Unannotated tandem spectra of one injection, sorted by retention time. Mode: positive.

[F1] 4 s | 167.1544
peak_mz | rel_int
:--- | :---
167.154 | 743
143.997 | 47
120.981 | 58
102.970 | 180
84.960 | 999

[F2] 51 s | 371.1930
peak_mz | rel_int
:--- | :---
371.193 | 999
225.141 | 58
223.156 | 56
199.149 | 55
182.792 | 55
147.077 | 101
91.058 | 57
86.097 | 89
84.081 | 63

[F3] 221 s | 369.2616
peak_mz | rel_int
:--- | :---
369.261 | 999
271.124 | 67
202.054 | 68
173.133 | 108
155.070 | 73
147.117 | 64
133.102 | 68
107.086 | 124
105.070 | 90
99.081 | 69
93.070 | 82
81.070 | 97
59.050 | 89
55.055 | 82

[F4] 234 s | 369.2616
peak_mz | rel_int
:--- | :---
369.261 | 999
357.681 | 52
353.065 | 50
334.237 | 51
333.171 | 53
293.959 | 49
161.132 | 52
121.101 | 57
97.065 | 53
95.085 | 100
91.888 | 55
83.086 | 54
81.070 | 94
67.055 | 56

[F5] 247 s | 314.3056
peak_mz | rel_int
:--- | :---
314.305 | 999
246.128 | 61
159.117 | 54
149.060 | 59
119.086 | 65
105.070 | 55
97.101 | 59
95.085 | 75
90.977 | 90
85.101 | 68
81.070 | 73
69.070 | 72
67.055 | 64
64.978 | 86

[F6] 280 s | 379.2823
peak_mz | rel_int
:--- | :---
379.282 | 999
370.102 | 46
135.117 | 46
133.101 | 52
107.967 | 60
106.951 | 82
97.065 | 55
95.085 | 62
91.888 | 62
90.977 | 127
81.070 | 100
71.086 | 53
69.034 | 47
67.055 | 51

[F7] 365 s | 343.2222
peak_mz | rel_int
:--- | :---
343.222 | 999
311.807 | 11
163.075 | 21
151.112 | 12
133.086 | 18
105.034 | 23
96.089 | 12
95.086 | 25
91.888 | 14
89.060 | 13
81.070 | 27
69.070 | 23
67.055 | 13
57.070 | 11

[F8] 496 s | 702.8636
peak_mz | rel_int
:--- | :---
362.927 | 74
226.952 | 999
158.964 | 551
91.888 | 58
90.977 | 498

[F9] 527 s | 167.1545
peak_mz | rel_int
:--- | :---
167.154 | 147
143.997 | 49
120.981 | 44
102.970 | 160
84.960 | 999

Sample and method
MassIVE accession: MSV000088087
